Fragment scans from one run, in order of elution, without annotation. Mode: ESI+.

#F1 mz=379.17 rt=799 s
362.007 → 70
361.112 → 1000
360.112 → 97
342.998 → 163
335.107 → 51
334.253 → 53
333.127 → 133
319.179 → 55

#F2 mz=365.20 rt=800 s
348.068 → 94
347.021 → 1000
346.104 → 77
329.059 → 180
322.151 → 41
321.082 → 53
320.053 → 41
319.099 → 185
311.166 → 41
305.134 → 58
303.141 → 42
301.181 → 77
283.207 → 42
261.122 → 82
260.169 → 376
156.053 → 50

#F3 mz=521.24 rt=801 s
512.524 → 49
504.061 → 221
503.123 → 1000
485.008 → 168
477.882 → 44
477.102 → 119
476.276 → 109
474.966 → 98
463.368 → 41
461.119 → 101
457.189 → 53
433.011 → 68

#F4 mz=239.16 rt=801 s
222.156 → 48
221.016 → 1000
210.991 → 76
203.108 → 86
197.106 → 65
193.035 → 113
179.018 → 144
176.932 → 46
161.113 → 47
151.010 → 79
122.970 → 40

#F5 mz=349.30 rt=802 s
331.058 → 368
313.072 → 75
303.123 → 75
216.179 → 183
215.177 → 1000
214.203 → 486
176.084 → 107
175.120 → 755
174.101 → 694
157.099 → 100
156.066 → 84

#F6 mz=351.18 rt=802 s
334.042 → 66
333.103 → 1000
332.255 → 136
315.080 → 163
307.117 → 56
306.177 → 54
305.075 → 122
291.174 → 45
287.142 → 59
273.179 → 50
175.158 → 42

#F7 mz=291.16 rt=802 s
272.995 → 1000
272.111 → 44
262.967 → 99
259.077 → 57
255.151 → 81
248.974 → 51
247.146 → 116
245.163 → 231
231.085 → 78
227.131 → 50
217.119 → 52

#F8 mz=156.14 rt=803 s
139.022 → 57
137.944 → 449
127.996 → 62
113.929 → 527
109.928 → 193
99.917 → 68
95.918 → 72
85.927 → 1000

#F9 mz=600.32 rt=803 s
590.866 → 47
583.123 → 648
582.124 → 1000
581.592 → 142
570.329 → 50
567.911 → 56
565.202 → 784
564.072 → 156
558.244 → 46
556.235 → 134
554.232 → 75
547.378 → 45
540.030 → 53
539.215 → 97
538.199 → 69
536.246 → 61
526.364 → 48
521.448 → 95
502.441 → 44
478.330 → 58
477.254 → 78
455.228 → 236
437.190 → 182
433.148 → 79
341.342 → 43
304.954 → 59
274.999 → 42
217.079 → 133

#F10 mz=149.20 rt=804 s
130.975 → 750
121.913 → 93
121.017 → 1000
107.957 → 300
107.091 → 902
102.902 → 95
92.938 → 88
56.927 → 41

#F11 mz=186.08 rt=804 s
169.127 → 78
168.001 → 1000
157.853 → 55
143.987 → 229
142.111 → 82
140.168 → 70
138.059 → 121
136.065 → 64
128.106 → 62
125.986 → 289
109.035 → 52

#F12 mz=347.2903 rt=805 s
330.156 → 98
215.092 → 302
214.172 → 985
175.116 → 243
174.137 → 1000
156.078 → 112

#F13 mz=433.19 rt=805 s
416.005 → 115
415.088 → 1000
414.197 → 79
397.048 → 196
396.159 → 64
389.151 → 131
387.928 → 48
387.095 → 113
379.276 → 54
371.205 → 57
369.140 → 72

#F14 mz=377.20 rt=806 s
360.066 → 120
359.035 → 1000
358.218 → 189
349.008 → 40
341.065 → 196
333.054 → 80
332.061 → 59
331.126 → 173
317.075 → 74
299.208 → 46

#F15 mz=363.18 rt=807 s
346.137 → 89
345.071 → 1000
344.255 → 101
335.203 → 41
327.058 → 183
319.008 → 49
317.091 → 124
303.083 → 51
301.226 → 48
299.124 → 55

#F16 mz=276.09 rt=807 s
258.079 → 513
257.146 → 73
248.050 → 63
234.143 → 197
233.122 → 1000
232.166 → 97
231.221 → 48
230.132 → 164
219.071 → 44
218.124 → 154
205.029 → 68
204.081 → 813

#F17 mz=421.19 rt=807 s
404.061 → 144
403.093 → 1000
402.173 → 176
385.109 → 186
377.149 → 78
375.185 → 158
374.206 → 49
359.272 → 55

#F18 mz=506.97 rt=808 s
488.997 → 1000
488.100 → 560
479.132 → 59
475.379 → 64
471.189 → 336
470.017 → 56
462.328 → 53
461.146 → 224
460.084 → 81
445.151 → 54
426.378 → 44
361.065 → 85
235.198 → 65
233.074 → 52

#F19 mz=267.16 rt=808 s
250.078 → 50
249.043 → 1000
239.012 → 104
231.034 → 126
225.173 → 67
223.049 → 49
221.103 → 142
211.166 → 45
207.191 → 63
205.197 → 42

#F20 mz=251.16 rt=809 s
234.037 → 68
233.045 → 1000
223.115 → 64
219.171 → 45
215.117 → 141
209.072 → 87
207.078 → 70
205.053 → 132
191.021 → 81
186.990 → 47
177.036 → 57

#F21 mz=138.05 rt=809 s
120.951 → 44
110.993 → 63
110.039 → 193
96.872 → 421
95.949 → 1000
94.931 → 98
82.068 → 52

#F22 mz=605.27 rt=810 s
588.113 → 119
587.142 → 1000
586.374 → 162
577.224 → 42
573.263 → 52
569.105 → 192
561.425 → 163
560.092 → 54
559.351 → 122
545.132 → 46
543.106 → 72
542.117 → 40
541.189 → 96
518.389 → 91
517.324 → 404
509.236 → 43
501.268 → 54
499.301 → 62
478.230 → 180
477.283 → 798
460.272 → 118
459.242 → 203
414.960 → 44
389.218 → 271
371.293 → 344
327.203 → 44

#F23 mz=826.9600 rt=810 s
818.714 → 93
810.206 → 72
809.278 → 1000
808.398 → 976
801.330 → 48
794.959 → 128
791.129 → 245
790.077 → 141
783.248 → 108
782.333 → 217
781.184 → 96
773.087 → 57
771.906 → 55
765.238 → 195
763.750 → 67
762.812 → 41
738.975 → 54
737.392 → 43
735.263 → 70
724.427 → 45
694.975 → 71
680.516 → 46
673.313 → 70
639.462 → 64
631.439 → 101
607.437 → 65
593.387 → 61
563.403 → 46
476.270 → 93
366.056 → 43
346.275 → 41
336.222 → 46

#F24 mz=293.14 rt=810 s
276.088 → 89
275.110 → 1000
274.157 → 63
265.105 → 82
261.050 → 119
257.152 → 127
251.053 → 60
249.055 → 73
247.954 → 44
247.041 → 240
233.105 → 56
229.101 → 45
100.932 → 106

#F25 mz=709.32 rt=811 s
709.315 → 62
699.684 → 154
692.190 → 68
691.219 → 1000
674.098 → 51
673.107 → 161
665.356 → 55
663.356 → 60
650.868 → 47
649.182 → 42
647.584 → 43
647.023 → 43
629.178 → 71
575.473 → 42
553.175 → 43

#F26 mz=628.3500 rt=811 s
619.825 → 48
611.052 → 530
610.093 → 1000
609.003 → 41
606.164 → 50
604.569 → 49
599.443 → 53
597.004 → 95
596.153 → 43
593.174 → 307
591.971 → 293
591.109 → 50
585.183 → 88
584.225 → 214
583.208 → 169
582.106 → 177
575.203 → 70
574.139 → 64
567.185 → 72
566.016 → 62
565.177 → 833
548.258 → 59
547.227 → 50
541.169 → 57
529.997 → 43
521.206 → 77
477.401 → 42
455.228 → 216
433.326 → 104
404.308 → 58
349.136 → 138
305.305 → 154
260.895 → 118
216.871 → 100

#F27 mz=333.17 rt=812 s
316.073 → 44
315.119 → 1000
305.122 → 56
297.048 → 106
289.042 → 103
287.011 → 145
273.134 → 70
271.188 → 43
269.234 → 43

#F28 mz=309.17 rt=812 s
292.003 → 77
291.100 → 1000
290.128 → 49
273.055 → 116
266.940 → 95
265.182 → 41
263.007 → 110
249.074 → 57
247.112 → 72
245.151 → 52
184.199 → 74

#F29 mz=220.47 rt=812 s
204.019 → 45
203.083 → 823
202.032 → 1000
193.222 → 126
192.169 → 169
189.203 → 44
188.028 → 53
179.129 → 172
178.012 → 176
176.965 → 164
176.109 → 107
175.004 → 130
174.044 → 169
164.175 → 49
163.013 → 62
162.134 → 56
161.104 → 93
160.089 → 54
158.868 → 44
152.053 → 43
148.063 → 56

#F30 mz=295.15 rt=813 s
277.996 → 56
277.066 → 1000
276.309 → 102
267.180 → 79
263.137 → 45
258.996 → 127
253.172 → 62
249.952 → 45
249.025 → 145
235.036 → 76
232.943 → 43
231.051 → 52
166.984 → 44

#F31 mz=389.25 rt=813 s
372.280 → 94
371.128 → 1000
361.215 → 66
353.190 → 171
345.257 → 84
344.136 → 101
343.174 → 185
335.223 → 85
331.238 → 163
328.888 → 45
327.186 → 81
325.152 → 85
318.069 → 49
311.292 → 44
309.155 → 54
291.242 → 55

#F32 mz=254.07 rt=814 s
237.123 → 207
236.005 → 1000
235.093 → 434
226.027 → 156
225.053 → 93
222.148 → 73
218.026 → 85
217.153 → 56
212.010 → 93
211.019 → 75
209.075 → 71
208.114 → 95
207.075 → 66
197.212 → 43
194.951 → 56
193.999 → 90
193.062 → 135
179.882 → 141
163.991 → 56
162.009 → 102
148.103 → 109
101.930 → 59
87.893 → 116

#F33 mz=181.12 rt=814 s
181.120 → 58
163.990 → 109
162.988 → 838
153.127 → 87
139.847 → 56
138.961 → 89
137.146 → 49
135.083 → 92
123.031 → 1000
120.965 → 117

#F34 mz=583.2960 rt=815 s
566.050 → 114
565.127 → 1000
564.192 → 66
547.369 → 110
546.826 → 62
539.259 → 94
537.276 → 49
510.386 → 43
455.138 → 94
323.012 → 78
305.184 → 126

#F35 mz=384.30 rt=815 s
367.078 → 673
366.148 → 1000
348.982 → 76
347.984 → 91
342.182 → 49
341.302 → 98
339.992 → 110
339.137 → 164
337.965 → 213
324.012 → 51
323.060 → 87
321.022 → 83
274.158 → 55

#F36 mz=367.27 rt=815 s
350.164 → 190
349.069 → 1000
332.044 → 55
331.114 → 209
323.298 → 44
322.079 → 116
321.192 → 171
309.197 → 63
307.024 → 56
303.123 → 71
251.127 → 73
233.176 → 83
174.958 → 181

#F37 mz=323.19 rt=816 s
306.112 → 83
305.071 → 1000
295.139 → 69
287.098 → 186
277.095 → 164
263.121 → 58
245.081 → 43
235.025 → 126

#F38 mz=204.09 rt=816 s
185.951 → 1000
176.074 → 81
167.924 → 398
162.106 → 49
144.005 → 40
138.056 → 101
126.023 → 579

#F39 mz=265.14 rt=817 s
247.020 → 1000
237.055 → 105
229.148 → 90
223.169 → 73
221.028 → 82
219.017 → 155
208.995 → 46
205.044 → 120
201.213 → 48
187.141 → 45

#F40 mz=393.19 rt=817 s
375.940 → 103
375.006 → 1000
374.228 → 54
365.018 → 51
357.166 → 244
349.225 → 60
348.047 → 75
347.144 → 189
333.004 → 54
329.001 → 48
315.091 → 51
290.955 → 45
265.128 → 61

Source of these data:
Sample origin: Ircinia campana
Instrument: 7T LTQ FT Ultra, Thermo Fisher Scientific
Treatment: exhalent seawater
Material: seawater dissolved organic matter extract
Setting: near-shore hard bottom reef
Method: reverse phase LC, positive ESI, FT-ICR
Title: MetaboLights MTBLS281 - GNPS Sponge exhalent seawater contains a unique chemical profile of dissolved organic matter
